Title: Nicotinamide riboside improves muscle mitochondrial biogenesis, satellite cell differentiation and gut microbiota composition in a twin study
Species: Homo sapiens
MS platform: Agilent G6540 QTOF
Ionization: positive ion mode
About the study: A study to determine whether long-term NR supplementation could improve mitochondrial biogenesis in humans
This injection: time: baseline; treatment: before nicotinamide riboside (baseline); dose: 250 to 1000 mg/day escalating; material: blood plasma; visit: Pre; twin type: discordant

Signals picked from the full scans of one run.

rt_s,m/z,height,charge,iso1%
205,945.288,8.1e2,-,-
205,794.787,7.9e2,-,-
205,815.716,7.9e2,-,-
205,1014.067,7.7e2,-,-
205,482.557,7.6e2,-,-
205,239.149,6.9e2,-,-
205,782.284,6.1e2,-,-
205,798.781,5.9e2,-,-
205,786.279,5.6e2,-,-
205,1231.872,5.5e2,-,-
205,970.214,5.3e2,-,-
205,780.284,5.2e2,-,-
205,886.492,4.5e2,-,-
205,991.139,4.4e2,-,-
205,823.706,3.7e2,-,-
206,486.553,2.1e3,-,-
206,338.688,1.9e3,-,-
206,334.693,1.9e3,-,-
206,560.485,1.4e3,-,-
206,562.482,1.4e3,-,-
206,412.620,1.4e3,-,-
206,488.550,1.4e3,-,-
206,634.417,1.1e3,-,-
206,558.488,9.9e2,-,-
206,191.054,9.8e2,-,-
206,708.350,9.0e2,-,-
206,632.420,8.9e2,-,-
206,408.626,8.2e2,-,-
206,638.413,7.8e2,-,-
206,964.220,7.7e2,-,-
206,947.284,7.0e2,-,-
206,1002.085,7.0e2,-,-
206,190.824,6.3e2,-,-
206,983.150,6.3e2,-,-
206,712.345,6.1e2,-,-
206,91.966,5.7e2,-,-
206,384.345,5.5e2,-,-
206,513.421,5.0e2,-,-
206,520.340,4.1e2,-,-
207,264.756,1.6e3,-,-
207,410.623,1.4e3,-,-
207,710.347,9.5e2,-,-
207,490.548,5.1e2,-,-
207,706.352,4.7e2,-,-
207,484.556,1.6e3,-,-
207,340.686,9.7e2,-,-
207,71.037,7.4e2,-,-
207,266.753,6.4e2,-,-
207,189.060,6.2e2,-,-
207,556.489,5.8e2,-,-
207,297.246,5.2e2,-,-
207,564.480,5.1e2,-,-
208,101.059,6.0e2,-,-
208,173.043,4.1e2,-,-
211,562.483,6.0e2,-,-
211,346.132,5.8e2,-,-
211,184.046,7.4e2,-,-
211,542.515,6.2e2,-,-
212,336.324,1.5e3,-,-
212,189.057,1.3e3,-,-
212,435.179,6.4e2,-,-
212,414.617,6.4e2,-,-
212,546.511,5.7e2,-,-
212,618.443,5.6e2,-,-
212,227.157,4.9e2,-,-
212,145.097,4.7e2,-,-
212,277.198,4.6e2,-,-
213,276.196,1.1e3,-,-
213,225.034,1.1e3,-,-
213,1010.073,9.4e2,-,-
213,464.192,6.6e2,-,-
213,634.425,5.8e2,-,-
213,260.072,5.5e2,-,-
213,766.308,5.2e2,-,-
213,1004.079,5.0e2,-,-
213,392.650,4.5e2,-,-
213,347.315,4.2e2,-,-
213,269.976,4.1e2,-,-
213,146.081,1.8e3,-,-
213,116.891,1.2e3,-,-
213,283.007,1.1e3,-,-
213,377.324,8.9e2,-,-
213,219.069,6.1e2,-,-
213,992.101,6.0e2,-,-
213,1012.067,5.6e2,-,-
213,391.343,5.6e2,-,-
213,301.119,5.4e2,-,-
213,290.286,5.2e2,-,-
213,547.399,5.1e2,-,-
213,349.950,5.1e2,-,-
213,206.047,5.0e2,-,-
213,310.131,4.9e2,-,-
213,217.004,4.7e2,-,-
213,1004.086,4.4e2,-,-
213,474.573,4.3e2,-,-
213,369.384,4.1e2,-,-
213,316.319,3.8e2,-,-
214,452.396,1.5e3,-,-
214,468.581,9.1e2,-,-
214,1008.077,8.8e2,-,-
214,758.570,8.1e2,1,60
214,244.788,6.7e2,-,-
214,290.107,6.2e2,-,-
214,504.208,5.9e2,-,-
214,620.440,5.2e2,-,-
214,191.073,4.8e2,-,-
214,299.137,4.8e2,-,-
214,708.350,4.6e2,-,-
214,694.372,4.2e2,-,-
214,786.203,3.8e2,-,-
214,663.453,1.8e3,-,-
214,244.191,1.4e3,-,-
214,312.157,1.0e3,-,-
214,416.191,1.0e3,-,-
214,470.578,9.4e2,-,-
214,522.356,7.0e2,-,-
214,409.373,7.0e2,-,-
214,594.160,5.4e2,-,-
214,988.103,5.4e2,-,-
214,1002.079,4.9e2,-,-
214,193.141,4.8e2,-,-
214,172.851,4.3e2,-,-
214,996.091,4.2e2,-,-
214,308.116,3.9e2,-,-
214,784.275,3.7e2,-,-
215,337.143,2.0e3,-,-
215,496.339,1.4e3,1,42
215,395.358,9.4e2,-,-
215,408.179,8.2e2,-,-
215,994.098,7.0e2,-,-
215,396.645,6.7e2,-,-
215,675.675,6.4e2,-,-
215,364.142,6.4e2,-,-
215,203.064,6.1e2,-,-
215,990.103,5.5e2,-,-
215,525.137,5.4e2,-,-
215,798.780,4.8e2,-,-
215,168.124,4.8e2,-,-
215,782.567,4.7e2,-,-
215,266.105,4.2e2,-,-
215,392.655,4.0e2,-,-
215,131.163,3.8e2,-,-
216,380.339,1.8e3,-,-
216,320.717,1.0e3,-,-
216,114.066,9.7e2,-,-
216,366.373,9.5e2,-,-
216,544.512,7.7e2,-,-
216,312.327,7.7e2,-,-
216,272.234,5.8e2,-,-
216,817.712,5.8e2,-,-
216,157.134,5.4e2,-,-
216,768.306,5.2e2,-,-
216,334.306,4.6e2,-,-
216,282.147,4.6e2,-,-
216,229.199,3.9e2,-,-
216,174.125,3.7e2,-,-
216,111.091,3.7e2,-,-
216,196.024,1.4e3,-,-
216,227.173,8.0e2,-,-
216,312.324,6.3e2,-,-
216,472.576,4.9e2,-,-
216,454.372,3.9e2,-,-
217,288.290,2.0e3,-,-
217,376.298,1.6e3,-,-
217,122.081,8.5e2,-,-
217,318.719,7.2e2,-,-
217,520.338,6.8e2,-,-
217,375.097,6.7e2,-,-
217,796.786,5.3e2,-,-
217,410.409,5.1e2,-,-
217,275.732,4.9e2,-,-
217,794.786,4.7e2,-,-
217,354.345,4.4e2,-,-
217,446.136,3.7e2,-,-
217,371.253,3.7e2,-,-
218,226.180,7.0e2,-,-
218,243.135,5.8e2,-,-
218,419.165,5.8e2,-,-
218,350.110,5.8e2,-,-
218,815.716,5.5e2,-,-
218,275.039,5.1e2,-,-
218,466.582,4.5e2,-,-
218,395.356,1.1e3,-,-
218,600.468,1.1e3,-,-
218,336.314,1.1e3,-,-
218,322.715,7.5e2,-,-
218,402.098,6.6e2,-,-
218,170.854,4.5e2,-,-
218,676.678,4.2e2,-,-
218,103.956,4.2e2,-,-
218,248.782,4.1e2,-,-
219,322.285,6.6e2,-,-
219,428.383,5.8e2,-,-
219,346.070,4.8e2,-,-
219,452.607,4.5e2,-,-
219,251.156,4.4e2,-,-
219,570.458,2.1e3,-,-
219,333.300,1.1e3,-,-
219,375.099,9.2e2,-,-
219,497.424,7.4e2,-,-
219,394.649,7.1e2,-,-
219,437.120,6.2e2,-,-
219,305.046,6.0e2,-,-
219,384.391,5.9e2,-,-
219,81.988,5.3e2,-,-
219,199.064,5.2e2,-,-
219,821.708,4.6e2,-,-
219,760.578,4.0e2,-,-
219,171.150,3.9e2,-,-
219,410.343,3.8e2,-,-
220,246.784,8.0e2,-,-
220,288.228,7.3e2,-,-
220,237.232,6.6e2,-,-
220,158.153,5.9e2,-,-
220,309.298,4.7e2,-,-
220,111.055,4.2e2,-,-
220,211.145,3.7e2,-,-
220,528.538,3.7e2,-,-
221,282.279,6.9e2,-,-
221,385.349,5.6e2,-,-
221,702.536,5.3e2,-,-
221,538.535,4.0e2,-,-
221,351.330,8.3e2,-,-
221,363.311,6.6e2,-,-
221,541.450,6.1e2,-,-
221,234.221,6.1e2,-,-
221,242.221,5.7e2,-,-
221,141.103,4.5e2,-,-
221,206.189,4.4e2,-,-
221,369.345,3.8e2,-,-
222,114.091,8.6e2,-,-
222,213.194,5.3e2,-,-
222,257.222,5.3e2,-,-
222,304.062,3.7e2,-,-
222,483.408,1.2e3,-,-
222,658.509,8.2e2,-,-
223,364.341,1.5e3,1,25
223,199.128,7.2e2,-,-
223,285.297,6.2e2,-,-
223,282.146,4.7e2,-,-
224,243.288,9.3e2,-,-
224,172.098,7.0e2,-,-
224,672.523,5.0e2,-,-
224,157.169,4.6e2,-,-
224,286.129,9.4e2,-,-
224,122.054,7.6e2,-,-
225,439.382,1.5e3,1,30
225,283.177,4.8e2,-,-
225,213.143,4.3e2,-,-
225,585.481,3.7e2,-,-
225,408.368,1.9e3,-,-
225,164.073,1.4e3,-,-
225,384.348,1.3e3,-,-
225,537.535,1.1e3,-,-
225,311.314,9.7e2,-,-
225,181.132,4.9e2,-,-
225,242.219,4.2e2,-,-
225,380.670,3.8e2,-,-
226,227.175,1.4e3,-,-
226,571.461,8.2e2,-,-
226,202.918,7.3e2,-,-
226,615.486,7.0e2,-,-
227,584.474,1.2e3,-,-
227,96.922,9.0e2,-,-
227,557.445,6.0e2,-,-
227,208.135,4.6e2,-,-
227,300.203,4.2e2,-,-
227,222.112,5.8e2,-,-
228,707.491,7.8e2,1,66
228,469.392,7.2e2,-,-
228,378.326,6.7e2,-,-
228,422.303,6.2e2,-,-
228,385.352,4.7e2,-,-
228,371.257,4.5e2,-,-
229,89.060,3.9e2,-,-
229,380.337,1.7e3,-,-
229,316.321,7.2e2,-,-
230,181.169,5.4e2,-,-
230,181.135,3.9e2,-,-
230,199.132,6.7e2,-,-
230,185.164,4.0e2,-,-
231,188.140,1.0e3,-,-
231,502.147,4.8e2,-,-
231,466.292,3.9e2,-,-
232,556.442,1.5e3,-,-
232,287.198,1.4e3,-,-
232,166.085,8.4e2,-,-
232,428.385,4.2e2,-,-
232,394.313,4.1e2,-,-
232,356.075,3.9e2,-,-
232,113.107,1.3e3,-,-
232,98.919,4.8e2,-,-
233,512.416,1.9e3,-,-
233,175.107,1.7e3,-,-
233,664.456,9.8e2,-,-
233,189.053,4.1e2,-,-
233,542.423,3.9e2,-,-
233,468.390,2.0e3,-,-
233,319.284,5.6e2,-,-
233,454.373,4.7e2,-,-
233,422.348,4.3e2,-,-
233,222.111,3.8e2,-,-
234,540.447,1.7e3,-,-
234,114.056,7.6e2,-,-
234,375.098,5.1e2,-,-
234,365.345,5.0e2,-,-
235,312.325,8.3e2,-,-
235,237.232,6.7e2,-,-
235,391.339,6.2e2,-,-
235,124.039,5.9e2,-,-
235,396.357,4.3e2,-,-
235,123.054,4.0e2,-,-
235,141.101,3.8e2,-,-
235,139.123,1.3e3,-,-
235,428.336,7.3e2,-,-
235,363.310,5.5e2,-,-
235,281.093,4.5e2,-,-
235,200.127,4.2e2,-,-
236,496.420,1.8e3,-,-
236,227.174,1.3e3,-,-
236,628.499,9.5e2,-,-
236,513.418,7.0e2,-,-
236,158.156,6.5e2,-,-
236,282.278,5.0e2,-,-
236,172.096,4.6e2,-,-
236,141.066,4.2e2,-,-
236,272.232,4.2e2,-,-
236,924.015,4.0e2,-,-
236,209.164,4.0e2,-,-
236,385.350,3.7e2,-,-
236,402.099,3.7e2,-,-
236,226.181,8.5e2,-,-
236,409.371,7.7e2,-,-
236,322.285,6.7e2,-,-
236,210.159,5.1e2,-,-
236,234.222,4.8e2,-,-
236,153.138,4.5e2,-,-
236,538.537,4.4e2,-,-
237,239.149,9.1e2,-,-
237,283.176,5.6e2,-,-
237,425.362,5.0e2,-,-
237,257.223,4.1e2,-,-
237,334.304,4.0e2,-,-
238,228.196,2.0e3,1,20
238,614.484,1.4e3,-,-
238,644.494,6.5e2,-,-
238,149.023,5.8e2,-,-
238,378.321,5.2e2,-,-
238,410.348,5.1e2,-,-
238,111.055,4.7e2,-,-
238,157.169,4.1e2,-,-
238,142.097,4.0e2,-,-
238,59.060,4.0e2,-,-
238,472.373,4.0e2,-,-
238,428.382,6.0e2,-,-
238,109.076,5.3e2,-,-
238,181.134,4.6e2,-,-
239,122.062,2.1e3,-,-
239,336.318,8.4e2,-,-
239,541.449,6.3e2,-,-
240,377.326,1.2e3,-,-
240,453.396,8.2e2,-,-
240,364.306,5.8e2,-,-
240,171.149,5.7e2,-,-
240,159.114,4.0e2,-,-
240,308.295,1.4e3,1,29
240,391.343,6.0e2,-,-
240,243.206,5.2e2,-,-
241,212.144,9.8e2,-,-
241,381.340,7.1e2,-,-
241,145.983,4.6e2,-,-
241,306.278,4.0e2,-,-
241,213.197,5.1e2,-,-
241,133.082,4.7e2,-,-
241,167.155,4.4e2,-,-
241,81.988,4.1e2,-,-
242,251.183,5.2e2,-,-
242,688.519,5.0e2,-,-
243,262.254,6.1e2,-,-
243,223.218,4.6e2,-,-
243,659.512,4.4e2,-,-
244,273.121,1.7e3,-,-
244,266.224,8.1e2,-,-
244,261.182,6.6e2,-,-
244,528.431,4.4e2,-,-
244,227.170,8.7e2,-,-
244,300.206,6.3e2,-,-
245,204.170,5.8e2,-,-
246,242.223,8.2e2,-,-
246,84.081,7.8e2,-,-
246,111.092,5.0e2,-,-
246,301.247,4.5e2,-,-
246,208.136,4.0e2,-,-
246,453.344,5.7e2,-,-
246,251.185,5.2e2,-,-
246,680.514,5.0e2,-,-
246,145.985,4.1e2,-,-
246,210.160,3.9e2,-,-
247,141.103,5.5e2,-,-
247,143.118,9.9e2,-,-
